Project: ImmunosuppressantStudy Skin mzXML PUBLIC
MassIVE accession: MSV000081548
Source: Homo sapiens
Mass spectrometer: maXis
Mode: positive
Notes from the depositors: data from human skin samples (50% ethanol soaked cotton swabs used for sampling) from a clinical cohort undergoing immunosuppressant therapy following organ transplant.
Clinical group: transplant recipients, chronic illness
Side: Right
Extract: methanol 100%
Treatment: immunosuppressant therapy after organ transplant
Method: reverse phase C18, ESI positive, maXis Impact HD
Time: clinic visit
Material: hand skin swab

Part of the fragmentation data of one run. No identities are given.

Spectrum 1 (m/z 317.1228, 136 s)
# Vs [above 60% of base peak]
197.0796 194.0584 182.0558 179.0339
# S [25-60%]
178.0620 170.0575 166.0624 151.0744
# M [5-25%]
207.0705 205.0488 193.0526 192.0760 185.0800 183.0613 169.0496 167.0686 163.0395 136.0503

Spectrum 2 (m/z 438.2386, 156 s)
# Vs [above 60% of base peak]
438.2368
# M [5-25%]
436.2658 397.2129 321.0849 303.1784 281.1454 272.0562 267.1536 267.0778 237.0363 195.0694 175.9825 166.9760 159.0814 133.1041 133.0225 123.0433 104.1076

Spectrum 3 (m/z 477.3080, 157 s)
# Vs [above 60% of base peak]
133.0853
# S [25-60%]
235.1329 137.0607 89.0579
# M [5-25%]
475.3231 371.2267 360.2925 315.1213 285.1026 254.1294 241.1099 239.0702 178.1155 177.1095 159.1215 154.0678 149.0957 140.0481

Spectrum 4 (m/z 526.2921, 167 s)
# Vs [above 60% of base peak]
526.2899
# M [5-25%]
283.1497 267.1555 181.0501 151.0383
# W [below 5%]
323.1380 268.1595 265.1431 219.0993 199.0610 191.0821 167.0716 161.0643 153.0544 151.0768 137.0607 125.0581 123.0438

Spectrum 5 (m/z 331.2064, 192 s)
# Vs [above 60% of base peak]
331.2061
# S [25-60%]
283.0485 255.0747 225.1486 218.0754 211.0738 181.0546 177.0594 174.0710 172.0915 165.1281 147.0810 137.0976 135.0871 130.0430 123.0793 107.0874 105.0340

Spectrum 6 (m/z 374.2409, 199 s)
# Vs [above 60% of base peak]
119.0540
# S [25-60%]
330.1474 265.3037 237.1619 207.1004 203.0768 189.0777 178.1181 163.0783 159.1125 147.0457 133.0875 133.0718 122.1062 117.0348 107.0829 103.0213 75.0289

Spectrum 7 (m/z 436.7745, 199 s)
# Vs [above 60% of base peak]
435.2546
# M [5-25%]
381.2348 306.1883 243.0247 240.0998 219.0766 208.1051 207.0591 206.0418 197.0351 193.0912 183.0370 180.0796 133.0831 113.0599 111.0775 105.0668 99.0441

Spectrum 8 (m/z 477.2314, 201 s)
# Vs [above 60% of base peak]
151.0403
# S [25-60%]
457.1411 338.1119 321.1274 310.1739 307.1405 271.0235 251.1633 249.1434 237.1802 232.1110 193.1603 176.9903 153.0560 123.0465 109.0620 103.0354 89.0621

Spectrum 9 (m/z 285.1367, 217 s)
# Vs [above 60% of base peak]
107.0491
# M [5-25%]
147.0768 145.0139 133.0637 121.0637 115.0569 108.0540
# W [below 5%]
239.1317 233.0690 198.0847 189.1213 183.0770 161.0692 152.0622 137.0174 107.0760 107.0046 104.0608

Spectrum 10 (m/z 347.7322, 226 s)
# Vs [above 60% of base peak]
193.1595 171.1184 145.0983 123.0799 99.0440
# S [25-60%]
283.0916 251.0803 249.0373 205.1507 175.1510 174.0709 165.1280 163.0250 153.0509 139.1116 127.1120 81.0357 77.0069

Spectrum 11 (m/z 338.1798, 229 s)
# Vs [above 60% of base peak]
335.6696 321.1128 313.1657 291.1497 287.1461 279.0986 233.0698 218.1019 207.0559 197.0938 185.0767 165.0907 155.0696 142.0726 132.0606 131.0830 105.0729 91.0546

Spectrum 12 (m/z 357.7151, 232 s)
# Vs [above 60% of base peak]
331.1742 233.0658 207.0536 196.0916 189.0445 161.0645 152.0607 89.0596
# S [25-60%]
287.1497 277.0967 262.1215 240.1110 227.1258 195.0569 177.1115 163.0258 137.0601 130.0477

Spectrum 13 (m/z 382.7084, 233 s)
# Vs [above 60% of base peak]
381.1894 287.1422 227.1267 199.0954 89.0609
# S [25-60%]
376.1965 350.1845 347.1613 259.1082 209.1197 196.0802 171.0598 162.1096 161.0929 133.0858 111.0802 111.0424 89.0759

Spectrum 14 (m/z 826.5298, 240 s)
# Vs [above 60% of base peak]
824.5170 177.1098 133.0861
# S [25-60%]
221.1366 117.0928 89.0609 87.0447
# M [5-25%]
826.5352 807.5019 427.2619 353.2175 309.1866 222.1468 201.1121 178.1135 175.0961 167.0708 131.0717

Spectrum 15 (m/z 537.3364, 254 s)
# Vs [above 60% of base peak]
537.3370
# S [25-60%]
535.3251
# M [5-25%]
520.3227 517.3004 477.2471 459.2704 420.2411 393.2151 335.1790 297.1761 265.0961 247.1305 209.1031 207.0636 151.0375 147.1060 137.0626 110.0688

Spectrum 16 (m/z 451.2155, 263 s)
# Vs [above 60% of base peak]
451.2147
# M [5-25%]
449.2480 415.2294 397.2211 393.2603 293.1716 275.1421 246.1409 245.1373 227.1272 221.1180 193.1178 189.1085 171.1028 169.0356 153.0916 135.0825 125.0957

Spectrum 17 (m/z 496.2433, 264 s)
# Vs [above 60% of base peak]
496.2429
# M [5-25%]
493.3118 165.0901 147.0817
# W [below 5%]
493.2857 333.1667 267.1263 215.0802 191.1389 190.1525 182.0920 163.0782 151.0717 149.0980 137.0593 135.0772 121.1025 83.0505

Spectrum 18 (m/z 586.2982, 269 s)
# Vs [above 60% of base peak]
584.2957 583.2943
# M [5-25%]
586.2952 195.0505 167.0544
# W [below 5%]
227.1278 170.0391 149.0448

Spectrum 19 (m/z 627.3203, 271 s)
# Vs [above 60% of base peak]
627.3199
# W [below 5%]
625.3107 624.3653 437.2119 251.1330 215.1290 171.0345 169.0456 168.0533 167.0553 163.1082 151.0367 150.0468 149.0445 147.0465 133.0850 110.0354 89.0597

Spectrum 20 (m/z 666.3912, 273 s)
# Vs [above 60% of base peak]
167.0558
# S [25-60%]
207.1048 195.0507 169.0338 133.0854 119.0523
# M [5-25%]
666.3828 281.1211 237.0963 193.0699 177.1108 177.0395 175.0630 168.0569 163.0781 149.0449 147.0486 89.0596

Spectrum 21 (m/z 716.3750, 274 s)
# Vs [above 60% of base peak]
716.3740
# S [25-60%]
167.0544
# M [5-25%]
437.2068 391.2146 279.1553 237.0951 195.0509 193.0700 177.0427 175.0603 170.0626 169.0354 168.0562 149.0456 119.0498
# W [below 5%]
713.3831 375.2086 137.0612

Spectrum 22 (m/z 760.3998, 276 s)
# Vs [above 60% of base peak]
760.3994
# M [5-25%]
758.3948 443.2027 303.1923 281.1270 240.1268 227.1279 195.0510 181.0523 177.0380 175.0569 169.0539 169.0333 167.0547 149.0448 143.0524 133.0865 120.0595

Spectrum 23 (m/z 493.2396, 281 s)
# Vs [above 60% of base peak]
493.2388 249.1094
# S [25-60%]
305.1332
# M [5-25%]
491.3025 491.2658 429.2607 267.1161 227.1377 201.0838 177.1126 168.0636 167.0538 165.0924 137.1340 134.0891 133.0883 125.0978 105.0688

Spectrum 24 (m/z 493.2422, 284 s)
# Vs [above 60% of base peak]
493.2393
# M [5-25%]
491.2961 333.8774 305.1337 249.1067 227.1207 207.1322 152.1850 149.0956 125.0963 93.0704
# W [below 5%]
481.1693 477.1806 321.1630 263.0802 175.1122 163.1141 155.1104

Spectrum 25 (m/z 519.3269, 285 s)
# Vs [above 60% of base peak]
519.3270
# S [25-60%]
517.3056
# M [5-25%]
503.3258 461.2457 447.3062 403.2119 377.1956 239.0999 227.1219 221.1524 169.0900 151.1140 135.0802 125.0615 109.0688 107.0849 98.0260 97.0996

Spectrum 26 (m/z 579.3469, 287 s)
# Vs [above 60% of base peak]
579.3517 209.0788
# S [25-60%]
577.3386 463.2623 399.2125 395.2003 393.1826 373.2190 335.1852 267.1199 260.1134 227.1320 193.0856 189.1128 135.0857
# M [5-25%]
491.2824 417.2292 337.1934

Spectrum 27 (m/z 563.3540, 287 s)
# Vs [above 60% of base peak]
563.3529
# S [25-60%]
561.3448 227.1268 189.1097
# M [5-25%]
543.3130 406.2612 355.1724 341.1938 333.2047 321.1652 245.1412 217.1041 213.1132 161.0805 157.0879 151.0735 149.0971 125.0615

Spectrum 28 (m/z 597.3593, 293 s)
# Vs [above 60% of base peak]
597.3597
# M [5-25%]
595.3416 437.2224 433.1689 423.1933 415.2108 410.1846 296.1708 277.1480 227.1293 208.1138 193.1177 189.1121 163.1078 163.0569 159.1141
# W [below 5%]
594.3140 230.1478

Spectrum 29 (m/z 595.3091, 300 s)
# Vs [above 60% of base peak]
595.3096
# S [25-60%]
409.2182
# M [5-25%]
593.3271 436.2007 407.2011 387.2400 349.1877 283.1586 259.1298 227.1276 213.1112 211.0862 209.0783 207.1394 189.1085 137.0958 133.0649 111.0782

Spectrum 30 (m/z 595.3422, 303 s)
# Vs [above 60% of base peak]
595.3438
# S [25-60%]
593.3316 407.2361 351.2118
# M [5-25%]
409.2211 407.2009 321.2167 293.1683 279.1585 251.1255 245.1402 231.1233 227.1249 219.1393 211.0903 184.0742 167.1045 123.0816

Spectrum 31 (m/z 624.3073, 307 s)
# Vs [above 60% of base peak]
622.0280
# M [5-25%]
624.3063 558.0172 540.0038 477.9885 393.9667
# W [below 5%]
541.0092 475.9919 455.9800 435.2003 415.9732 413.9806 209.0780

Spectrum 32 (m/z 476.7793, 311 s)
# Vs [above 60% of base peak]
167.0552
# S [25-60%]
169.0349 149.0452 119.0523
# M [5-25%]
465.2553 261.1302 227.1246 207.1085 195.0498 177.1102 177.0404 169.0524 168.0548 163.0771 147.0470 145.0685 133.0853 103.0196

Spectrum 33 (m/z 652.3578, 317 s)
# Vs [above 60% of base peak]
225.0435 223.0646 207.1038 163.0790 147.0479 133.0863 119.0533
# S [25-60%]
469.2834 251.1301 226.0435 189.0944 177.1109 89.0610
# M [5-25%]
295.1529 208.1064 149.0464 145.0685 120.0538

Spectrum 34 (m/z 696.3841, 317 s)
# Vs [above 60% of base peak]
207.1046 133.0855
# S [25-60%]
251.1301 225.0436 223.0634 163.0775 147.0470 119.0527
# M [5-25%]
696.3801 471.2606 251.0591 226.0399 189.0916 177.1123 167.0562 159.0998 145.0687 89.0609

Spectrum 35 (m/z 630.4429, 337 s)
# Vs [above 60% of base peak]
199.1689
# M [5-25%]
441.2502 440.2692 415.2209 258.2798 243.1937 227.1276 223.1304 200.1733 189.1074 165.0935 153.0947 152.1114 151.1086 125.0970 107.0884 91.0554 89.0628

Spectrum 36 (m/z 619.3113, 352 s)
# Vs [above 60% of base peak]
619.3092
# S [25-60%]
540.0042
# M [5-25%]
617.3644 558.0152 541.0106 499.3638 477.9911 475.9988 455.9847 415.9716 393.9703 353.9559 351.9572 227.1277 226.9784 223.1334 193.1199 189.1111

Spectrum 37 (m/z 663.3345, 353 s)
# Vs [above 60% of base peak]
663.3334
# M [5-25%]
661.3932 661.3476 646.3645 543.3821 506.3047 258.2796 257.1575 184.0740 137.0976 125.0961 112.0837 108.0889
# W [below 5%]
563.4037 361.2421 295.1837 269.1541 228.1286

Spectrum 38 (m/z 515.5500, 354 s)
# Vs [above 60% of base peak]
258.2789
# M [5-25%]
513.5063 427.4066 415.2257 328.1478 317.1769 294.1414 281.1255 259.2835 240.2671 234.1601 233.1878 231.1287 191.1049 179.1058 137.1016 135.1175 109.1034

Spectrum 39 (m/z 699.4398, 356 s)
# Vs [above 60% of base peak]
699.4427
# M [5-25%]
697.3994 606.4241 605.4228 227.1268 187.1494
# W [below 5%]
651.3251 415.2249 393.2548 377.2675 243.1706 237.1484 205.1224 181.1261 167.1063 149.0949 133.0860 95.0501

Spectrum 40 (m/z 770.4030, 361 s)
# Vs [above 60% of base peak]
299.0610 207.1047 147.0473 119.0535
# S [25-60%]
770.3973 768.4319 251.1276 227.1260 189.0972 163.0781 159.1003 133.0853 115.0750 89.0604
# M [5-25%]
295.1562 177.1124 165.0563 164.0790

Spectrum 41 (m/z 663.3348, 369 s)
# Vs [above 60% of base peak]
663.3351
# M [5-25%]
661.4415 660.4133 543.3916 343.2146 335.2433 227.1261 189.1103 135.0778 109.1024
# W [below 5%]
563.4008 478.4559 413.2601 397.2096 385.2187 360.2241 223.1022 111.0823

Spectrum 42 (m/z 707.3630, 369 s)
# Vs [above 60% of base peak]
707.3597
# M [5-25%]
705.4185 605.4296 383.1796 365.2314 227.1241 125.0997
# W [below 5%]
704.4301 607.4245 606.4299 399.2355 369.2267 345.2136 299.2551 209.1185 204.1422 178.1764 151.1108

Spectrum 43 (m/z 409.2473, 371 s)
# Vs [above 60% of base peak]
227.2004
# M [5-25%]
407.2358 333.1852 329.1892 325.2698 296.6807 229.2108 228.2039 208.9074 183.1390 175.1486 151.1159 147.0818 145.1081 135.1266 121.0489 101.0600 83.0505

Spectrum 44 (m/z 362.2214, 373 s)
# Vs [above 60% of base peak]
129.0199
# M [5-25%]
314.2522 245.0700 233.0688 231.0558 218.2079 218.1020 185.0788 175.1064 174.0723 163.0268 157.0158 152.0622 139.0034 111.0101 100.9899 93.0705 87.0131

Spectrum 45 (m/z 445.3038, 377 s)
# Vs [above 60% of base peak]
443.2975
# M [5-25%]
445.3036
# W [below 5%]
243.1189

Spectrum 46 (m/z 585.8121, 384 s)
# Vs [above 60% of base peak]
225.0431 147.0474 133.0859 119.0523 89.0596
# S [25-60%]
223.0627 207.1048 177.1128 163.0785 145.0676
# M [5-25%]
299.0631 251.1318 227.0245 226.0413 205.1280 189.0940 165.0599 115.0775

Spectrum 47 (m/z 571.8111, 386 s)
# Vs [above 60% of base peak]
223.0634 133.0862 119.0529 89.0603
# S [25-60%]
225.0408 207.1046 177.1130 163.0782 147.0479
# M [5-25%]
569.2595 525.2314 251.1323 189.0955 167.0589 159.1029 145.0687 134.0900 115.0736

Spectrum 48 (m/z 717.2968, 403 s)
# Vs [above 60% of base peak]
717.2966
# W [below 5%]
715.4631 715.3129 401.2347 339.2902 227.1270 209.1019 207.1097 205.1195 191.0995 189.1084 169.0886 167.1277 163.0763 147.0536 133.0888 119.0518 115.0748

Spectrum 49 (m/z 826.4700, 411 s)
# Vs [above 60% of base peak]
133.0861
# S [25-60%]
251.1309 207.1048 177.1127
# M [5-25%]
823.4418 299.0638 239.1505 233.1205 221.1390 189.0940 163.0781 159.1012 147.0482 145.0670 131.0720 119.0526 89.0605 87.0455

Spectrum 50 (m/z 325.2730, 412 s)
# Vs [above 60% of base peak]
186.2220
# M [5-25%]
303.1821 188.2272 187.2250 184.2092 184.1783 155.0186 149.1347 109.1020 107.0830 98.9868 96.0820 79.0529
# W [below 5%]
119.0894

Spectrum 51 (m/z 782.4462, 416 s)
# Vs [above 60% of base peak]
177.1116 133.0850 119.0517
# S [25-60%]
299.0611 251.1302 221.1362 207.1036 189.0932 163.0773 147.0469 89.0602
# M [5-25%]
300.0576 297.0823 281.0521 223.0638 167.0543 145.0669 87.0458

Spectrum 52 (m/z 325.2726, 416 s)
# Vs [above 60% of base peak]
186.2204
# M [5-25%]
242.1342 187.2239 184.2050 173.9880 137.0569 135.1171 117.0713 116.9722 108.0928 105.0748 97.0936 94.0972 83.0885
# W [below 5%]
121.1031 119.0513 104.0763 91.0484

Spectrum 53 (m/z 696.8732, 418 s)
# Vs [above 60% of base peak]
133.0860
# S [25-60%]
299.0611 251.1302 207.1040 177.1110 163.0785 147.0474 119.0526 89.0605
# M [5-25%]
687.3032 300.0619 281.0500 208.1066 195.0490 189.0944 167.0551 159.1012 145.0680

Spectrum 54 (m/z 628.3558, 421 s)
# Vs [above 60% of base peak]
299.0612 147.0472 133.0856 119.0527
# S [25-60%]
251.1316 207.1049 177.1115 167.0550 163.0785 89.0597
# M [5-25%]
300.0609 281.0521 225.0426 195.0506 189.0921 145.0677 121.0314 115.0748

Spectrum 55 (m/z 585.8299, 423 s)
# Vs [above 60% of base peak]
299.0621 147.0474 133.0867 119.0527 89.0609
# S [25-60%]
300.0612 281.0529 251.1309 207.1044 189.0940 177.1123 167.0553 163.0789 145.0680
# M [5-25%]
511.1843 225.0425 195.0491 120.0536

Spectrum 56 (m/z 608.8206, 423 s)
# Vs [above 60% of base peak]
299.0607 163.0776 133.0861 119.0523
# S [25-60%]
599.2481 355.0725 300.0628 251.1302 239.0967 207.1048 147.0470 145.0677 89.0604
# M [5-25%]
542.1675 221.1326 207.0331 167.0561 149.0438

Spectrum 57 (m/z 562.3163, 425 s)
# Vs [above 60% of base peak]
299.0608 207.1038 119.0524 89.0601
# S [25-60%]
393.2249 300.0634 297.0812 225.0427 177.1107 167.0552 165.0611 163.0779 147.0477 133.0852
# M [5-25%]
301.0630 281.0524 251.1285 195.0485

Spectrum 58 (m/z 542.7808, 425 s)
# Vs [above 60% of base peak]
299.0624 147.0462 133.0871 119.0524
# S [25-60%]
251.1285 207.1041 177.1125 167.0533 163.0780 145.0683 89.0601
# M [5-25%]
539.1962 301.0598 300.0651 225.0420 191.0744 189.0933 77.0044

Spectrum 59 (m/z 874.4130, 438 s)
# Vs [above 60% of base peak]
207.1048 163.0787 147.0472 133.0861 119.0526
# S [25-60%]
874.4126 469.2828 251.1303 233.1196 189.0948 177.1120 89.0601
# M [5-25%]
470.2857 427.2352 359.0285 225.0444 223.0629 145.0674

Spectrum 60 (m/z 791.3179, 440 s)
# Vs [above 60% of base peak]
791.3171
# W [below 5%]
789.3318 788.5064 382.2379 227.1252 208.1050 207.1033 189.0912 184.0740 177.1127 164.0803 163.0791 149.0482 147.0454 134.0902 133.0858 119.0524 89.0605

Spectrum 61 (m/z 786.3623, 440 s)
# Vs [above 60% of base peak]
207.1054 163.0782 147.0466 119.0529
# S [25-60%]
251.1316 177.1122 133.0857 89.0600
# M [5-25%]
429.0868 382.2337 381.2332 359.0290 357.0669 355.0688 225.0453 189.0933 148.0482 115.0785

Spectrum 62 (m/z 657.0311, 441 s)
# Vs [above 60% of base peak]
177.1122 133.0860
# S [25-60%]
283.1748 221.1382 89.0604
# M [5-25%]
613.3417 569.3168 523.2692 355.0694 287.1460 239.1507 207.1062 189.0950 166.0896 163.0788 147.0510 144.0772 119.0526

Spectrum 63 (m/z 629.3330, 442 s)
# Vs [above 60% of base peak]
177.1123 133.0861
# S [25-60%]
283.1753 221.1383 89.0609
# M [5-25%]
613.3434 569.3129 357.0681 331.1740 309.1934 299.0604 166.0918 147.0481 145.0685 144.0773 134.0901 119.0534 87.0460

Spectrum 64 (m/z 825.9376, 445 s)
# Vs [above 60% of base peak]
824.4121 133.0860
# S [25-60%]
251.1306 207.1052 177.1107 163.0786 147.0466 89.0611
# M [5-25%]
823.5703 355.0700 299.0616 295.1556 233.1196 189.0943 167.0569 159.1029 119.0526 115.0767

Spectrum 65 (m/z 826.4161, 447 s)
# Vs [above 60% of base peak]
824.9128 824.4112
# M [5-25%]
826.4140 177.1119 133.0861
# W [below 5%]
207.1041 163.0780 89.0601

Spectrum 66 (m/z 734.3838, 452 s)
# Vs [above 60% of base peak]
133.0862
# S [25-60%]
355.0701 251.1310 207.1045 177.1119 163.0785 147.0474 119.0525 89.0604
# M [5-25%]
356.0699 239.0955 189.0942 167.0555 166.0901 159.1010 145.0680 144.0769 115.0755

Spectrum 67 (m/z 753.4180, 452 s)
# Vs [above 60% of base peak]
133.0861
# S [25-60%]
355.0694 251.1304 207.1043 177.1121 163.0784 147.0475 119.0531 89.0602
# M [5-25%]
299.0610 283.1743 233.1190 221.1376 189.0936 167.0549 159.1010 145.0679 115.0752

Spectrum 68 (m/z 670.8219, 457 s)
# Vs [above 60% of base peak]
670.8218
# M [5-25%]
239.0947 207.1031 167.0550 163.0790 147.0476 133.0851 119.0524 89.0588
# W [below 5%]
355.0704 299.0598 251.1331 177.1124

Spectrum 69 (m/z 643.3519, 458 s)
# Vs [above 60% of base peak]
207.1049 133.0861 119.0527
# S [25-60%]
355.0704 239.0938 167.0556 163.0792 147.0479 89.0601
# M [5-25%]
356.0711 300.0624 299.0628 251.1312 203.0940 195.0517 189.0939 177.1123 145.0667

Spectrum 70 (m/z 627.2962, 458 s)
# Vs [above 60% of base peak]
627.2950
# M [5-25%]
133.0859 119.0526 89.0601
# W [below 5%]
355.0702 299.0602 207.1051 199.1698 177.1138 167.0558 163.0783 149.0441 147.0484 145.0669

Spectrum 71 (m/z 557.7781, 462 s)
# Vs [above 60% of base peak]
167.0553 163.0791 147.0483 133.0860 119.0530 89.0614
# S [25-60%]
355.0668 239.0945 233.1133 227.1268 225.0420 207.1046 177.1104 149.0464 75.0264
# M [5-25%]
539.1942 299.0635 171.1388

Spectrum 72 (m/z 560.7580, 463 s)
# Vs [above 60% of base peak]
560.7567
# M [5-25%]
483.3644 321.2345 313.2737 299.0642 263.1617 251.1275 233.1164 227.1252 207.1045 167.0547 147.0475 145.0680 119.0518 109.1019

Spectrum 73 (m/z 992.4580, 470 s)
# Vs [above 60% of base peak]
251.1306 207.1043 163.0791 133.0862
# S [25-60%]
992.4570 513.3085 299.0611 189.0935 177.1117 147.0476 119.0530
# M [5-25%]
471.2631 295.1561 233.1211 159.1016 145.0681 115.0753 89.0601

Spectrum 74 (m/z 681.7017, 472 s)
# Vs [above 60% of base peak]
177.1113 133.0854
# S [25-60%]
283.1726 89.0605
# M [5-25%]
679.4645 375.1958 359.0272 239.1476 221.1407 207.1059 166.0914 163.0778 145.0673 144.0768 124.0802 119.0531 90.0619 87.0459
